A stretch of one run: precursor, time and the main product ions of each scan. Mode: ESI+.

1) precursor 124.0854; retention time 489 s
Ion m/z  Abundance
124.087  1.00
107.061  0.04
84.058  0.01
83.060  0.01
115.952  0.01

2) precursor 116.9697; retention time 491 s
Ion m/z  Abundance
116.972  1.00
100.109  0.20
74.939  0.18

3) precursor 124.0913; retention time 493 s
Ion m/z  Abundance
116.968  1.00
108.066  0.57

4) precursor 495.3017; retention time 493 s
Ion m/z  Abundance
495.300  1.00
184.893  0.19
184.072  0.12
147.061  0.10
149.016  0.08
320.845  0.08
322.296  0.07
329.175  0.07
485.865  0.07
453.184  0.07
240.212  0.07
420.266  0.07
480.388  0.07
491.979  0.07
378.821  0.06
449.053  0.06
477.342  0.06
242.848  0.06

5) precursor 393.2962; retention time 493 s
Ion m/z  Abundance
149.024  1.00
113.133  0.22
150.028  0.10
254.995  0.07
75.971  0.07
184.892  0.06
168.038  0.06
219.044  0.06
151.081  0.06
240.243  0.06
167.034  0.05
257.231  0.05
302.821  0.05
190.021  0.04

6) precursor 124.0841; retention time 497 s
Ion m/z  Abundance
124.087  1.00
115.963  0.03

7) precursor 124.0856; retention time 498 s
Ion m/z  Abundance
124.087  1.00
83.058  0.02
84.045  0.02
107.060  0.02
113.963  0.01
100.949  0.01

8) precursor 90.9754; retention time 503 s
Ion m/z  Abundance
89.002  1.00
88.001  0.77

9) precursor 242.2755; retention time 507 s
Ion m/z  Abundance
184.894  1.00
108.059  0.52
202.896  0.46
170.077  0.44
226.093  0.41
111.043  0.37
216.113  0.35
228.896  0.35
107.966  0.32
175.032  0.30
214.076  0.30

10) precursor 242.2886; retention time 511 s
Ion m/z  Abundance
184.889  1.00
151.855  0.52
211.124  0.38
238.875  0.33
200.123  0.26

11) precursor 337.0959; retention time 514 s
Ion m/z  Abundance
335.218  1.00
177.163  0.71
80.952  0.61
90.975  0.59
251.238  0.56
149.044  0.54
169.027  0.54
294.902  0.49
195.094  0.44

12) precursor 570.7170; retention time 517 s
Ion m/z  Abundance
570.716  1.00
568.581  0.15
162.903  0.14
352.800  0.14
506.002  0.12
200.951  0.12
300.295  0.12
89.060  0.10
336.922  0.09
443.142  0.09
247.832  0.09
418.289  0.08
426.957  0.08
80.941  0.08
240.881  0.08
324.807  0.08
210.911  0.07
81.032  0.07

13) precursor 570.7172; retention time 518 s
Ion m/z  Abundance
570.721  1.00
568.560  0.22
200.949  0.10
133.087  0.09
140.065  0.09
196.177  0.09
218.981  0.08
432.969  0.08
80.948  0.07
200.761  0.07
567.886  0.07
414.794  0.07
352.861  0.07
268.936  0.07
184.888  0.06
227.121  0.06
553.447  0.06
554.812  0.06

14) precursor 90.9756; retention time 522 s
Ion m/z  Abundance
88.003  1.00

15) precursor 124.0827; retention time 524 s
Ion m/z  Abundance
115.962  1.00
83.059  0.41
101.933  0.34

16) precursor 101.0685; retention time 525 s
Ion m/z  Abundance
101.071  1.00
89.001  0.11
99.004  0.07
98.005  0.07
97.011  0.06

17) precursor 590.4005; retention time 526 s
Ion m/z  Abundance
587.549  1.00
590.401  0.83
588.553  0.63
284.809  0.16
236.240  0.14
215.159  0.13
451.024  0.13
320.858  0.11
264.277  0.10
352.803  0.10
253.216  0.09
107.936  0.09
168.040  0.08
263.236  0.08
437.779  0.08
587.434  0.08
191.897  0.08
310.334  0.08

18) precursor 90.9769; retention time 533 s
Ion m/z  Abundance
88.004  1.00
90.979  0.20

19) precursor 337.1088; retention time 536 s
Ion m/z  Abundance
337.105  1.00
134.999  0.06
270.980  0.06
263.194  0.06
144.990  0.05
301.864  0.05
152.006  0.04
144.927  0.04
164.876  0.04
281.086  0.04
169.031  0.04

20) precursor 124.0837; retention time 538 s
Ion m/z  Abundance
124.087  1.00
83.064  0.01
84.059  0.01
107.059  0.01
116.973  0.01

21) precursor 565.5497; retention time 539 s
Ion m/z  Abundance
282.281  1.00
310.310  0.88
309.327  0.25
299.311  0.22
327.340  0.18
283.284  0.18
311.313  0.15
226.954  0.11
281.293  0.10
563.373  0.05
352.801  0.05
184.889  0.05
300.308  0.05
310.256  0.04

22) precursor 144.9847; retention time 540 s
Ion m/z  Abundance
121.965  1.00
144.981  0.24
131.960  0.13

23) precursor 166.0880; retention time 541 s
Ion m/z  Abundance
124.087  1.00
120.083  0.72
125.073  0.16
149.074  0.16
105.068  0.14
157.894  0.09
124.065  0.08

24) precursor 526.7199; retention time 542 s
Ion m/z  Abundance
190.902  1.00
208.916  0.29
226.953  0.17
191.901  0.14
523.614  0.12
90.976  0.10
524.375  0.10
314.862  0.09
355.991  0.08
114.983  0.08
456.853  0.07
159.122  0.07
225.039  0.07
284.814  0.07
498.113  0.07
354.806  0.07
438.199  0.06
524.596  0.06

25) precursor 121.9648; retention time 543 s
Ion m/z  Abundance
121.966  1.00
80.939  0.11
107.012  0.10

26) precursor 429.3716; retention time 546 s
Ion m/z  Abundance
429.378  1.00
226.953  0.58
165.093  0.36
90.976  0.27
427.314  0.13
427.247  0.10
177.090  0.09
163.115  0.07
427.223  0.06
82.947  0.06
85.030  0.06
349.768  0.05
135.092  0.05
215.143  0.05
117.071  0.05
174.987  0.05
258.890  0.05
139.126  0.05

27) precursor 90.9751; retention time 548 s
Ion m/z  Abundance
89.004  1.00
88.004  0.98
78.999  0.36

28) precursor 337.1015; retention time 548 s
Ion m/z  Abundance
120.015  1.00
251.131  0.75
321.319  0.72
162.105  0.69
118.971  0.67
137.101  0.67
215.098  0.67
90.976  0.64
127.101  0.64
219.057  0.64
299.121  0.64
254.903  0.61
279.118  0.61
326.252  0.61
152.007  0.56
335.300  0.53

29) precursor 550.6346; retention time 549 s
Ion m/z  Abundance
550.631  1.00
298.348  0.09
226.948  0.04
158.963  0.04
184.887  0.04
216.926  0.03
547.368  0.03
369.046  0.03
388.413  0.03
524.256  0.03
289.877  0.03
309.717  0.02
115.020  0.02
548.612  0.02
190.903  0.02
342.897  0.02
118.965  0.02
185.886  0.02

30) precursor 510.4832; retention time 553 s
Ion m/z  Abundance
236.237  1.00
492.477  0.82
264.269  0.38
493.481  0.32
494.475  0.17
237.237  0.15
507.329  0.13
254.250  0.12
184.891  0.12
475.467  0.10
107.967  0.09
282.287  0.09
203.053  0.09
175.953  0.08
265.275  0.08
510.484  0.08
474.470  0.08
226.958  0.07

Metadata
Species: Homo sapiens
Acquired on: impact
Run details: time: day 6; extract: ethanol-water (9:1); material: feces; method: C18 reverse phase, ESI positive, Maxis Impact HD; clinical group: healthy
Project: Malawi Legume Study
Tags: Stool, metabolomics
Accession: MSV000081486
